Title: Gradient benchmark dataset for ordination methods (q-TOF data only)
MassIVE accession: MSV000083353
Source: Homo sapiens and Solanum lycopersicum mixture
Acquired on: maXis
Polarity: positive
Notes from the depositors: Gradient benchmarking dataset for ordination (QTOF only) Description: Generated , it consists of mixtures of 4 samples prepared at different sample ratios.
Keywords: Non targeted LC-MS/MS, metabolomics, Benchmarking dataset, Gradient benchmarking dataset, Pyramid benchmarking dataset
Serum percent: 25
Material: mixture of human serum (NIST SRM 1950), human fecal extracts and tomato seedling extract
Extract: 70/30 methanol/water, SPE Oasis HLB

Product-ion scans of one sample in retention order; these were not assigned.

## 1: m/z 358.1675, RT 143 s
161.1315 753
177.0070 260
189.0061 261
201.0065 328
219.0159 452
237.0274 999
255.2098 351
261.0270 256
273.2191 252
279.0377 330

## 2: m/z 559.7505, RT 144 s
161.1322 359
237.0297 248
363.0590 279
416.3525 471
457.2069 618
457.7068 320
470.7304 254
527.7645 999
528.2658 639
528.7670 341

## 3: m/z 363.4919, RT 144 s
161.1302 402
174.9693 233
186.9683 250
198.9687 246
216.9799 360
234.9900 999
255.2115 382
273.2191 202
276.9997 574
312.9988 163

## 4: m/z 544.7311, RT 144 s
145.0490 138
161.1308 173
255.2104 332
273.2213 126
275.9917 323
276.9996 197
378.0217 159
414.3370 162
416.3510 999
417.3557 290

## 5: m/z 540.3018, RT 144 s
161.1321 263
247.0398 132
255.2109 419
256.2140 167
273.2216 165
275.9941 192
331.0623 118
349.0716 204
416.3498 999
417.3545 219

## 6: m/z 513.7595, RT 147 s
97.0262 85
115.0369 104
126.1240 94
145.0478 110
161.1319 224
255.2109 225
416.3517 507
442.7030 145
504.7609 139
513.7642 999

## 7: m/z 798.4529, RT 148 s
145.0524 115
149.0956 251
184.0666 98
255.2126 376
597.3305 97
709.4243 190
710.4276 86
738.4408 999
739.4420 344
780.4621 95

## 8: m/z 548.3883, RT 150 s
114.0899 34
161.1304 61
255.2099 179
256.2100 29
273.2195 20
405.2658 46
416.3503 38
530.3857 99
531.3801 33
548.3923 999

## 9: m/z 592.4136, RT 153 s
140.1432 25
147.1156 24
161.1305 26
255.2098 87
256.2163 19
343.1672 25
344.1702 20
574.4088 134
575.4147 52
592.4202 999

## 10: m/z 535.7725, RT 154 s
131.0845 94
138.1264 126
140.1401 175
145.0473 84
161.1331 228
255.2128 205
430.3681 285
431.3654 166
526.7698 235
535.7794 999

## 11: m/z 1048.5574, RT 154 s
145.0480 50
430.3664 25
622.0325 39
670.6844 24
707.2359 20
769.2834 22
1046.5391 19
1048.5688 999

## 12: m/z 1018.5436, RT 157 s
133.0488 374
255.2147 670
256.2108 374
274.2269 500
416.3563 999
417.3543 423
578.4081 477
741.5430 409
999.1609 427
1016.5552 774

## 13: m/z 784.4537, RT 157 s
207.0643 755
255.2097 185
293.0786 68
325.1072 275
351.0896 120
369.1226 94
462.1880 85
641.3195 86
766.4517 80
784.4605 999

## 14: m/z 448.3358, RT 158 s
145.1002 57
173.1297 55
187.1484 40
269.1905 36
287.1991 187
288.1994 41
305.2112 70
430.3315 184
431.3357 76
448.3425 999

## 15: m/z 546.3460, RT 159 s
110.0702 282
156.0758 999
337.2523 153
492.3214 336
493.3251 129
510.3329 329
511.3345 143
528.3439 260
529.3457 100
546.3536 607

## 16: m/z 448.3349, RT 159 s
145.1005 156
147.1164 280
161.1340 182
173.1329 353
269.1889 288
287.1993 898
288.2021 286
305.2086 376
430.3325 999
431.3349 336

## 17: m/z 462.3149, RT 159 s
126.1237 242
237.1623 485
255.1732 246
273.1871 999
274.1825 217
283.1714 203
301.1794 616
302.1830 277
444.3113 776
445.3067 183

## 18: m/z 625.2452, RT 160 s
393.9716 44
477.9893 69
540.0057 160
541.0084 44
558.0176 53
622.0289 999
623.0313 354

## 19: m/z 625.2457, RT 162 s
393.9712 41
477.9884 66
540.0055 166
541.0084 40
558.0161 56
622.0286 999
623.0315 356

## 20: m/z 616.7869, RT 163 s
163.0581 249
177.0517 999
335.1638 227
337.2033 224
416.3509 545
417.3578 244
477.9899 217
539.9973 553
558.0238 278
616.7946 568

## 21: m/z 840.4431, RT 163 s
84.0748 43
120.0841 40
134.0558 41
163.0598 54
175.0370 52
217.0795 57
389.1471 42
622.0269 41
780.4490 54
840.4523 999

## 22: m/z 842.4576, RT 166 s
95.0492 29
121.0642 54
241.0632 30
285.0899 28
416.3591 42
434.1458 28
637.6993 28
838.4797 32
840.4674 91
842.4692 999

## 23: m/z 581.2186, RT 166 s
255.2092 171
256.2082 112
263.0702 118
265.0895 251
291.0688 129
402.1717 68
435.2750 89
560.3924 156
578.4060 999
579.4096 551

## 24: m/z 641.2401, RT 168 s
201.0533 106
265.0871 113
293.0805 247
307.0971 333
308.0984 81
323.0894 105
325.1065 999
326.1106 257
351.0855 560
352.0888 109

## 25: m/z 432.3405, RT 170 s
159.1174 126
161.1307 330
255.2115 231
269.1913 341
273.2184 720
412.3181 367
413.3244 213
414.3352 604
415.3415 201
430.3307 999

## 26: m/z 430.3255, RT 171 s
145.1012 137
161.1317 142
251.1782 85
255.2121 107
269.1906 414
273.2248 168
412.3212 256
413.3318 95
414.3301 165
430.3311 999

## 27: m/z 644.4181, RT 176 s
121.0638 151
156.0766 411
254.1499 182
308.0662 329
352.0873 142
510.3318 215
528.3483 196
602.0210 150
626.4164 338
644.4272 999

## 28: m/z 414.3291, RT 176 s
112.0751 999
121.0600 179
121.1024 249
161.1324 435
209.0827 247
223.0943 191
255.2080 523
273.2243 417
367.1790 316
398.3411 304

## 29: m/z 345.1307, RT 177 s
165.0698 192
166.0762 535
167.0813 68
201.0457 999
202.0485 148
203.0429 247

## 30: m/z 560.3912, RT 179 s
107.0862 62
147.1184 111
159.0780 73
185.1197 62
255.2096 377
440.3532 66
441.3480 68
458.3644 76
542.3802 229
560.3937 999

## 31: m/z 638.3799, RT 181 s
128.0686 643
142.0847 292
255.2116 257
281.2253 204
293.0838 304
307.0955 474
325.1082 999
351.0866 579
574.3762 559
602.0281 321

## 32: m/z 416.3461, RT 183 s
131.0854 211
133.1030 219
161.1324 999
213.1586 178
215.1810 224
255.2083 710
256.2183 194
273.2209 791
274.2253 195
398.3411 628

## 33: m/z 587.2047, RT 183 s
147.1112 42
175.0296 43
232.0290 37
325.1596 38
393.9737 41
413.9719 45
455.9855 44
476.0059 40
558.0173 381
587.2134 999

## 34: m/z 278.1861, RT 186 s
105.0682 393
117.0680 448
178.0767 325
179.0837 365
191.0847 999
203.0848 345
204.0924 327
205.1003 559
218.1084 653
233.1318 540

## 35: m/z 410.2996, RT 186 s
121.0576 481
171.0807 425
173.0961 999
267.1781 599
329.1961 400
339.2209 511
375.2169 437
376.2110 607
387.2037 529
392.2965 588

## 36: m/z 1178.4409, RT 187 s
126.0544 182
167.0315 216
186.0765 541
197.0426 221
204.0852 574
217.0795 340
256.0811 149
274.0922 999
288.1196 183
292.1019 294

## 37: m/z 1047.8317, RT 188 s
126.0528 269
144.0650 233
167.0345 198
186.0752 496
189.0874 241
204.0860 634
217.0819 471
274.0931 999
288.1180 207
292.1039 324

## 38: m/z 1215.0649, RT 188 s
138.0532 101
167.0348 103
186.0766 322
189.0869 142
197.0437 180
204.0852 339
217.0813 300
274.0912 999
275.0973 119
292.1012 320

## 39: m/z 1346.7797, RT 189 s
126.0546 175
138.0545 209
144.0657 195
167.0324 118
168.0647 125
186.0767 402
204.0868 672
217.0813 177
274.0910 999
292.0992 263

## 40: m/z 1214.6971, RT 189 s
138.0547 138
144.0640 155
167.0311 136
186.0755 265
204.0865 428
217.0824 144
256.0801 131
274.0923 999
275.0969 217
292.1015 410

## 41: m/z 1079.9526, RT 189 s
126.0534 124
138.0542 110
161.0925 106
186.0762 289
189.0859 111
204.0873 303
217.0788 318
274.0911 999
292.1010 341
293.1068 114

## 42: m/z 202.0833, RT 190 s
91.0522 61
103.0526 271
115.0525 198
117.0682 470
127.0533 248
145.0636 999
146.0663 134
155.0595 690
156.0629 111

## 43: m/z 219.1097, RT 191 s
103.0512 77
115.0494 73
117.0671 304
127.0531 130
131.0501 41
145.0630 999
146.0671 116
155.0573 436
156.0660 59

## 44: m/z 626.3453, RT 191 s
414.2994 89
478.9937 51
541.0106 145
542.0125 53
622.0289 41
623.0308 999
624.0332 328

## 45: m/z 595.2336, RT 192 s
147.0435 166
201.0526 96
263.0701 146
267.1003 145
277.0831 179
293.0810 152
295.0956 999
296.1006 231
321.0756 371
322.0789 89

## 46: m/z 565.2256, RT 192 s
121.0630 122
147.0432 129
237.0901 122
247.0745 285
263.0691 249
265.0847 999
266.0883 199
291.0645 512
292.0675 115
402.1714 139

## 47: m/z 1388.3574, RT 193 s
167.0334 244
179.0357 147
186.0744 276
197.0494 155
204.0861 606
205.0913 149
217.0810 174
274.0919 999
275.0912 196
292.1002 575

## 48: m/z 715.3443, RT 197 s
151.0726 73
161.0109 61
195.0972 94
325.1061 71
368.0631 67
553.2065 67
553.2924 118
622.0423 68
713.3456 141
715.3508 999

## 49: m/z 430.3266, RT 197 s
107.0811 26
124.1097 36
126.1239 52
161.1296 26
273.2242 34
287.1987 305
288.2029 30
412.3203 213
413.3278 54
430.3317 999

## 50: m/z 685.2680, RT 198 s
151.0743 179
177.0541 177
194.0802 198
293.0746 169
307.0963 261
308.0652 108
323.0905 89
325.1053 999
326.1135 148
351.0892 352

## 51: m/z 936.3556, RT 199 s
121.0649 128
471.1497 211
512.1682 160
538.1460 192
634.2026 328
771.2904 664
772.2974 261
799.2875 999
800.2871 480
801.2881 152

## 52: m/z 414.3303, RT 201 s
147.1151 53
157.0999 103
159.1159 51
175.1106 42
253.1946 255
254.1991 48
271.2054 164
396.3255 233
397.3290 74
414.3359 999

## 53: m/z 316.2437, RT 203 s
85.0266 999
91.0568 66
95.0777 82
107.0500 65
119.0810 62
144.0989 302
149.0643 72
155.1473 66
257.1743 76
316.2436 184

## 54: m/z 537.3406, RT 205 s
110.0689 365
121.0626 99
156.0761 999
157.0842 97
184.0680 62
337.2531 110
492.3241 368
510.3378 146
511.3368 116
528.3420 179

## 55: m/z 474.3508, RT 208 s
149.0943 148
161.1316 280
255.2101 311
273.2208 999
274.2247 196
385.3094 273
396.3258 151
414.3362 932
415.3387 301
474.3578 240

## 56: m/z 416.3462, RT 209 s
147.1152 33
161.1316 193
162.1348 24
255.2101 149
256.2140 26
273.2205 191
274.2239 37
398.3414 174
399.3438 50
416.3514 999

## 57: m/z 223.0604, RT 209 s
169.0333 504
170.0330 89
191.0017 999
192.0004 140
196.9735 128
198.9942 89
207.0322 682
208.0322 178
209.0106 934
210.0136 280

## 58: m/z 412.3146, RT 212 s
126.1234 69
147.0791 41
149.1328 134
159.0788 42
161.1316 69
175.1120 58
269.1888 201
394.3087 319
395.3121 75
412.3199 999

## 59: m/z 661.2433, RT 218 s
559.2194 269
560.2192 104
561.2148 85
587.2092 128
588.2090 43
589.2046 50
619.2391 999
620.2416 542
621.2376 311
622.2402 73

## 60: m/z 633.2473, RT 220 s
205.0978 105
239.1142 83
255.1123 124
299.1000 87
299.1383 999
300.1425 305
301.1252 106
327.1348 78
427.1562 105
633.2557 177

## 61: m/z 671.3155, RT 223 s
263.1178 16
311.0699 13
344.1486 26
347.0878 24
365.1066 15
421.1279 13
509.2700 134
510.2769 38
602.0229 17
671.3250 999

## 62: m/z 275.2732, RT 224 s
88.0742 209
102.0888 162
106.0856 314
137.0628 51
212.2352 61
228.2339 45
230.2450 161
256.2623 999
257.2667 179
275.2768 713

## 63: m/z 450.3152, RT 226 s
147.1175 212
158.0816 319
175.1497 283
177.1261 257
201.1626 434
215.1779 383
238.1423 232
321.2569 511
339.2659 798
414.2997 999

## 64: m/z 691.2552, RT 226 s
540.0073 85
599.2233 34
600.2227 52
601.2254 64
602.0209 48
632.2470 72
660.2339 45
661.2440 57
676.2419 42
691.2610 999

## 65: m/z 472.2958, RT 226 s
161.1302 73
187.0430 60
271.2039 256
383.2866 61
394.3108 60
412.3220 278
413.3213 175
414.3398 53
454.2993 118
472.3023 999

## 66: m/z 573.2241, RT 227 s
149.0198 66
168.9547 61
212.9828 108
249.0062 109
341.0479 57
347.2165 999
348.2253 178
475.2640 85
490.0107 66
573.2294 78

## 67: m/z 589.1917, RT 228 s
201.0065 149
219.0167 270
264.9690 407
282.9761 611
289.1479 244
300.9895 999
307.1524 263
363.2033 133
375.0263 153
558.0194 315

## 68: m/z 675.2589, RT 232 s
573.2361 202
574.2376 81
575.2434 52
601.2228 101
602.2347 41
633.2572 999
634.2574 470
635.2584 259
636.2573 50
675.2625 214

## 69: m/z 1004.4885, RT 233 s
179.0454 441
186.0181 56
233.0553 154
267.1586 349
268.1658 74
307.2262 407
308.0886 999
308.2289 64
309.0935 171
986.5030 59

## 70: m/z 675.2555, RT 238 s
555.1899 47
573.1907 31
643.2402 22
644.2422 42
645.2587 25
660.2449 144
661.2444 77
662.2470 36
663.2479 24
675.2653 999

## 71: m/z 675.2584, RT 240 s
497.1814 35
557.2019 33
643.2376 170
644.2463 302
645.2476 168
646.2507 75
657.2559 167
658.2555 96
659.2576 41
675.2655 999

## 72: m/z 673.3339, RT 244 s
497.1783 67
511.2877 134
557.1977 92
602.0212 78
643.2289 269
644.2446 397
645.2398 195
657.2595 197
658.2579 108
673.3379 999

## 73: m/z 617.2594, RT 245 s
203.0487 76
265.0144 93
283.0176 999
284.0231 84
335.2569 392
336.2586 111
357.0544 43
475.9926 46
540.0155 79

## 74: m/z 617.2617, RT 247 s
95.0862 53
203.0531 94
283.0188 999
284.0234 74
335.2596 291
336.2545 58
455.9898 46
477.9932 44
540.0049 60
617.2638 67

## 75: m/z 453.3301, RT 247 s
119.0846 302
159.1148 326
175.1476 302
187.1476 405
189.1633 765
201.1628 999
213.1621 236
215.1778 377
219.1736 426
407.3299 221

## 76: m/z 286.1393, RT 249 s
115.0529 335
135.0423 370
143.0469 338
144.0513 46
151.0975 65
159.0438 60
171.0442 270
173.0563 123
201.0540 999
202.0575 159

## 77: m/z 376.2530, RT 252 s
208.1441 148
209.1277 334
218.1283 125
219.1132 70
275.1744 233
292.2020 345
293.1850 339
302.1856 489
303.1864 57
376.2581 999

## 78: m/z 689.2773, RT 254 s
405.2197 23
555.1889 37
556.1945 27
557.1930 24
657.2451 39
658.2600 35
674.2562 139
675.2679 57
676.2577 33
689.2809 999

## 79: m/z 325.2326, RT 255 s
93.0683 934
95.0834 651
107.0844 643
121.1004 772
131.0844 987
135.1157 737
145.1006 636
159.1165 663
173.1319 680
215.1781 999

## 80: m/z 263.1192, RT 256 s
91.0528 128
98.9725 206
112.9899 180
116.9848 99
131.0003 655
134.9924 84
149.0107 999
167.0208 835
185.0364 85
191.0221 197

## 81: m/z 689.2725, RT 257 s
497.1834 39
556.1936 36
557.2030 44
657.2579 128
658.2599 280
659.2659 157
660.2668 72
671.2726 153
672.2740 78
689.2821 999

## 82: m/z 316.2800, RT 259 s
95.0831 555
105.0661 145
109.1013 177
133.0984 147
250.2495 302
254.2457 357
262.2503 425
280.2621 999
281.2732 207
298.2725 630

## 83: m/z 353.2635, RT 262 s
95.0833 409
107.0831 504
109.0993 594
121.0993 428
131.0834 328
135.1173 429
149.1325 366
173.1328 290
243.2079 310
261.2220 999

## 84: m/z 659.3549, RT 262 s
97.0259 123
121.0996 80
127.0375 178
145.0486 128
149.1303 76
183.0643 108
201.0758 75
261.2212 322
335.2575 999
336.2603 228

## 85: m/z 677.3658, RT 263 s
121.1005 106
135.1172 130
149.1332 127
163.1493 104
173.1334 121
243.2126 254
261.2233 999
262.2268 171
335.2610 254
353.2715 185

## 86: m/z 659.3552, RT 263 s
97.0269 153
121.1004 101
127.0383 193
145.0505 137
149.1328 110
183.0654 125
201.0756 103
261.2231 341
335.2607 999
336.2635 264

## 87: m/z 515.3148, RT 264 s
95.0848 229
109.0998 257
121.1006 235
135.1169 380
145.1015 280
149.1336 257
173.1333 261
243.2116 218
261.2240 999
262.2257 251

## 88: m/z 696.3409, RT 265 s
135.1155 127
156.0392 112
261.2245 375
262.2257 159
277.1397 267
335.2599 255
358.1667 733
358.6695 335
365.1153 114
537.3063 999

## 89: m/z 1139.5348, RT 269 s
190.9988 64
209.0115 58
261.2216 149
335.2550 141
561.2726 999
562.2763 264
563.2764 77

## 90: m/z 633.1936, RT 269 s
198.9657 115
298.9504 222
333.1495 999
334.1558 194
335.2568 349
336.2594 135
354.9753 141
372.9891 293
374.9883 227
407.1809 163

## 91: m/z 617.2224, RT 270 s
201.0073 86
264.9689 228
282.9785 348
300.9887 432
317.1788 276
335.1874 223
375.0267 86
391.2171 89
540.0062 113
617.2294 999

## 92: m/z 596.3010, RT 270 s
123.1162 50
135.1169 73
175.1464 66
201.1610 60
243.2108 69
261.2202 261
263.2349 52
337.2739 999
338.2762 180
353.2644 69

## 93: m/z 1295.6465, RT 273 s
261.2237 97
617.2333 109
622.0332 443
623.0381 40
699.3582 999
700.3586 360
701.3673 46
1293.6157 61

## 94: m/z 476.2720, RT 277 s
304.2632 41
306.2779 999
307.2827 191
335.2567 152

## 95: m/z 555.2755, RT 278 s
93.0701 87
121.0997 90
135.1146 242
137.1321 106
149.1300 215
219.2103 755
237.2216 999
238.2249 154
311.2567 788
312.2588 174

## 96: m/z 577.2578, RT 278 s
135.1159 95
230.9936 129
249.0029 122
255.2142 83
261.2222 189
341.0483 124
351.2497 999
352.2547 266
353.2701 107
577.2575 82

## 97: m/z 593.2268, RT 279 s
219.0208 111
264.9701 168
282.9777 423
300.9907 625
301.9932 151
311.1861 186
329.1930 202
357.0173 120
368.2152 148
593.2311 999

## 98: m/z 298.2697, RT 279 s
91.0519 280
93.0673 151
94.0621 161
95.0858 174
121.0987 149
250.2514 431
251.2553 134
262.2499 372
280.2649 999
281.2626 277

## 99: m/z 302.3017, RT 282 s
95.0880 43
102.0884 48
106.0867 130
180.0351 39
284.2952 182
285.2986 50
302.3032 999

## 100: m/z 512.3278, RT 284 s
86.0964 65
104.1066 462
105.1097 63
124.9989 98
184.0724 999
185.0712 56
494.3358 46
512.3333 226
